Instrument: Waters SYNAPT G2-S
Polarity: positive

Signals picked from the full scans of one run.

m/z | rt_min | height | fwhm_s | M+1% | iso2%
154.097 | 0.66 | 3.0e3 | 3 | - | -
258.097 | 0.66 | 1.7e3 | 12 | - | -
175.024 | 0.66 | 1.6e3 | 4 | - | -
288.118 | 0.66 | 7.7e2 | 8 | - | -
185.129 | 0.66 | 6.0e2 | 7 | - | -
171.077 | 0.68 | 5.0e3 | 5 | - | -
179.046 | 0.68 | 4.2e3 | 3 | - | -
429.079 | 0.68 | 3.4e3 | 9 | - | -
342.119 | 0.68 | 3.4e3 | 6 | - | -
101.060 | 0.68 | 3.2e3 | 4 | - | -
391.027 | 0.68 | 2.3e3 | 5 | - | -
195.076 | 0.68 | 1.8e3 | 8 | - | -
253.080 | 0.68 | 1.8e3 | 3 | - | -
214.070 | 0.68 | 1.8e3 | 9 | - | -
413.105 | 0.68 | 1.7e3 | 7 | - | -
256.092 | 0.68 | 1.5e3 | 6 | - | -
395.096 | 0.68 | 1.2e3 | 4 | - | -
345.030 | 0.68 | 1.1e3 | 6 | - | -
148.041 | 0.68 | 9.9e2 | 7 | - | -
148.097 | 0.68 | 8.3e2 | 13 | - | -
256.104 | 0.69 | 6.5e3 | 4 | - | -
104.071 | 0.69 | 6.2e3 | 4 | - | -
200.103 | 0.69 | 6.2e3 | 3 | - | -
155.045 | 0.69 | 6.1e3 | 4 | - | -
269.075 | 0.69 | 3.7e3 | 5 | - | -
157.097 | 0.69 | 3.4e3 | 3 | - | -
185.092 | 0.69 | 3.3e3 | 6 | - | -
111.055 | 0.69 | 2.5e3 | 8 | - | -
129.067 | 0.69 | 2.2e3 | 3 | - | -
175.119 | 0.69 | 1.9e3 | 5 | - | -
156.077 | 0.69 | 1.9e3 | 4 | - | -
227.139 | 0.69 | 1.6e3 | 3 | - | -
198.037 | 0.69 | 1.4e3 | 6 | - | -
178.087 | 0.69 | 8.2e2 | 13 | - | -
302.087 | 0.71 | 7.2e3 | 4 | - | -
330.118 | 0.71 | 7.1e3 | 3 | - | -
331.161 | 0.71 | 6.6e3 | 3 | - | -
351.158 | 0.71 | 4.9e3 | 4 | - | -
168.066 | 0.71 | 4.8e3 | 4 | - | -
142.086 | 0.71 | 4.3e3 | 3 | - | -
226.083 | 0.71 | 4.2e3 | 3 | - | -
260.125 | 0.71 | 4.2e3 | 6 | - | -
145.050 | 0.71 | 4.1e3 | 4 | - | -
112.051 | 0.71 | 4.1e3 | 4 | - | -
172.097 | 0.71 | 3.4e3 | 5 | - | -
154.087 | 0.71 | 3.0e3 | 4 | - | -
244.118 | 0.71 | 2.9e3 | 4 | - | -
152.071 | 0.71 | 2.8e3 | 4 | - | -
156.102 | 0.71 | 2.7e3 | 4 | - | -
332.159 | 0.71 | 2.6e3 | 4 | - | -
248.113 | 0.71 | 2.6e3 | 6 | - | -
291.105 | 0.71 | 2.5e3 | 4 | - | -
375.150 | 0.71 | 2.4e3 | 7 | - | -
154.050 | 0.71 | 2.4e3 | 4 | - | -
154.062 | 0.71 | 2.3e3 | 5 | - | -
276.108 | 0.71 | 2.3e3 | 7 | - | -
124.040 | 0.71 | 2.2e3 | 3 | - | -
242.115 | 0.71 | 2.0e3 | 4 | - | -
216.123 | 0.71 | 1.7e3 | 5 | - | -
186.113 | 0.71 | 1.6e3 | 7 | - | -
126.092 | 0.71 | 1.6e3 | 5 | - | -
137.060 | 0.71 | 1.6e3 | 6 | - | -
307.080 | 0.71 | 1.5e3 | 3 | - | -
174.113 | 0.71 | 1.2e3 | 9 | - | -
210.088 | 0.71 | 1.1e3 | 4 | - | -
394.075 | 0.71 | 1.0e3 | 4 | - | -
190.108 | 0.71 | 9.7e2 | 10 | - | -
234.133 | 0.71 | 9.3e2 | 5 | - | -
108.045 | 0.71 | 8.7e2 | 7 | - | -
289.140 | 0.71 | 6.9e2 | 4 | - | -
318.168 | 0.71 | 4.1e2 | 6 | - | -
155.082 | 0.73 | 6.6e3 | 4 | 20 | -
290.124 | 0.73 | 6.3e3 | 7 | 22 | -
364.063 | 0.73 | 6.3e3 | 3 | - | -
138.055 | 0.73 | 5.1e3 | 5 | - | -
409.074 | 0.73 | 2.9e3 | 6 | - | -
393.100 | 0.73 | 2.6e3 | 3 | - | -
243.098 | 0.73 | 2.1e3 | 4 | - | -
381.117 | 0.73 | 2.1e3 | 4 | - | -
200.092 | 0.73 | 2.1e3 | 11 | - | -
272.113 | 0.73 | 2.0e3 | 8 | - | -
408.053 | 0.73 | 2.0e3 | 8 | - | -
226.070 | 0.73 | 1.9e3 | 6 | - | -
365.143 | 0.73 | 1.7e3 | 3 | - | -
127.087 | 0.73 | 1.5e3 | 10 | - | -
319.161 | 0.73 | 1.5e3 | 8 | - | -
267.098 | 0.73 | 1.4e3 | 3 | - | -
241.081 | 0.73 | 1.0e3 | 12 | - | -
168.077 | 0.73 | 9.1e2 | 5 | - | -
203.103 | 0.73 | 8.8e2 | 5 | - | -
279.093 | 0.73 | 8.5e2 | 44 | - | -
274.125 | 0.73 | 4.0e2 | 6 | - | -
112.040 | 0.75 | 5.1e3 | 4 | - | -
122.024 | 0.75 | 5.0e3 | 7 | - | -
144.066 | 0.75 | 3.8e3 | 4 | - | -
314.036 | 0.75 | 3.7e3 | 3 | - | -
289.055 | 0.75 | 3.1e3 | 4 | - | -
283.041 | 0.75 | 2.1e3 | 4 | - | -
353.083 | 0.75 | 2.1e3 | 4 | - | -
140.034 | 0.75 | 2.0e3 | 5 | - | -
146.082 | 0.75 | 2.0e3 | 5 | - | -
186.076 | 0.75 | 1.4e3 | 7 | - | -
313.139 | 0.75 | 1.4e3 | 3 | - | -
187.071 | 0.75 | 8.0e2 | 10 | - | -
288.105 | 0.75 | 7.5e2 | 7 | - | -
359.193 | 0.75 | 7.0e2 | 5 | - | -
214.107 | 0.75 | 6.4e2 | 16 | - | -
159.029 | 0.75 | 4.6e2 | 13 | - | -
164.036 | 0.75 | 3.4e2 | 7 | - | -
383.049 | 0.76 | 5.5e3 | 4 | - | -
345.177 | 0.76 | 4.9e3 | 3 | - | -
152.035 | 0.76 | 4.6e3 | 4 | - | -
241.129 | 0.76 | 4.3e3 | 3 | - | -
330.059 | 0.76 | 4.3e3 | 4 | - | -
367.075 | 0.76 | 4.2e3 | 4 | - | -
144.114 | 0.76 | 3.0e3 | 5 | - | -
196.072 | 0.76 | 2.9e3 | 3 | - | -
264.054 | 0.76 | 2.6e3 | 4 | - | -
162.059 | 0.76 | 2.6e3 | 4 | - | -
122.061 | 0.76 | 2.5e3 | 5 | - | -
246.109 | 0.76 | 2.0e3 | 7 | - | -
124.076 | 0.76 | 1.9e3 | 5 | - | -
533.220 | 0.76 | 1.8e3 | 5 | - | -
179.118 | 0.76 | 1.8e3 | 10 | - | -
102.055 | 0.76 | 1.4e3 | 9 | - | -
200.038 | 0.76 | 1.4e3 | 3 | - | -
188.092 | 0.76 | 1.4e3 | 8 | - | -
225.090 | 0.76 | 1.1e3 | 8 | - | -
111.008 | 0.76 | 1.1e3 | 6 | - | -
404.998 | 0.76 | 1.0e3 | 4 | - | -
230.114 | 0.78 | 7.1e3 | 11 | - | -
135.006 | 0.78 | 1.8e3 | 6 | - | -
162.022 | 0.78 | 1.4e3 | 7 | - | -
231.145 | 0.78 | 1.4e3 | 3 | - | -
244.130 | 0.78 | 1.2e3 | 7 | - | -
226.119 | 0.78 | 1.2e3 | 9 | - | -
150.979 | 0.78 | 1.1e3 | 4 | - | -
162.077 | 0.78 | 9.3e2 | 7 | - | -
292.139 | 0.78 | 7.5e2 | 5 | - | -
274.135 | 0.78 | 7.2e2 | 9 | - | -
167.118 | 0.78 | 5.9e2 | 7 | - | -
432.189 | 0.78 | 3.9e2 | 10 | - | -
294.100 | 0.80 | 7.5e3 | 5 | 14 | -
517.094 | 0.80 | 5.6e3 | 5 | - | -
210.113 | 0.80 | 4.9e3 | 5 | - | -
224.091 | 0.80 | 4.9e3 | 6 | - | -
113.071 | 0.80 | 4.2e3 | 5 | - | -
201.087 | 0.80 | 3.7e3 | 5 | - | -
274.103 | 0.80 | 3.5e3 | 4 | - | -
496.166 | 0.80 | 3.4e3 | 4 | - | -
316.102 | 0.80 | 3.2e3 | 5 | - | -
312.111 | 0.80 | 2.6e3 | 6 | - | -
218.114 | 0.80 | 2.4e3 | 5 | - | -
220.129 | 0.80 | 2.3e3 | 5 | - | -
180.102 | 0.80 | 2.3e3 | 5 | - | -
148.061 | 0.80 | 1.5e3 | 7 | - | -
303.118 | 0.80 | 1.4e3 | 4 | - | -
242.103 | 0.80 | 1.2e3 | 14 | - | -
370.150 | 0.80 | 1.1e3 | 10 | - | -
177.033 | 0.80 | 9.9e2 | 4 | - | -
270.096 | 0.80 | 6.3e2 | 8 | - | -
343.197 | 0.80 | 5.4e2 | 8 | - | -
262.128 | 0.81 | 6.7e3 | 5 | 9 | -
459.089 | 0.81 | 5.7e3 | 5 | - | -
158.129 | 0.81 | 5.1e3 | 6 | - | -
443.116 | 0.81 | 4.6e3 | 5 | - | -
165.065 | 0.81 | 4.5e3 | 6 | - | -
430.198 | 0.81 | 4.3e3 | 5 | 37 | -
152.057 | 0.81 | 4.0e3 | 6 | - | -
112.087 | 0.81 | 3.5e3 | 6 | - | -
227.102 | 0.81 | 3.4e3 | 12 | - | -
227.092 | 0.81 | 3.3e3 | 4 | - | -
171.113 | 0.81 | 3.1e3 | 4 | - | -
203.139 | 0.81 | 2.6e3 | 6 | - | -
185.129 | 0.81 | 1.8e3 | 4 | - | -
273.180 | 0.81 | 1.4e3 | 6 | - | -
216.087 | 0.81 | 1.3e3 | 8 | - | -
203.049 | 0.81 | 1.3e3 | 6 | - | -
184.097 | 0.81 | 1.2e3 | 13 | - | -
195.076 | 0.81 | 1.1e3 | 8 | - | -
373.007 | 0.81 | 1.0e3 | 4 | - | -
136.039 | 0.81 | 8.9e2 | 15 | - | -
305.121 | 0.81 | 7.9e2 | 7 | - | -
174.125 | 0.81 | 7.4e2 | 6 | - | -
274.093 | 0.81 | 6.0e2 | 20 | - | -
303.068 | 0.81 | 5.8e2 | 5 | - | -
206.048 | 0.81 | 3.8e2 | 9 | - | -
456.153 | 0.84 | 5.6e3 | 5 | - | -
474.163 | 0.84 | 5.3e3 | 5 | - | -
217.118 | 0.84 | 4.2e3 | 6 | - | -
243.098 | 0.84 | 3.4e3 | 4 | - | -
208.061 | 0.84 | 3.3e3 | 5 | - | -
275.161 | 0.84 | 2.7e3 | 5 | - | -
313.140 | 0.84 | 2.4e3 | 5 | - | -
162.055 | 0.84 | 2.4e3 | 4 | - | -
189.124 | 0.84 | 2.3e3 | 8 | - | -
166.050 | 0.84 | 2.2e3 | 7 | - | -
199.108 | 0.84 | 1.6e3 | 8 | - | -
220.061 | 0.84 | 1.4e3 | 6 | - | -
199.022 | 0.84 | 1.3e3 | 7 | - | -
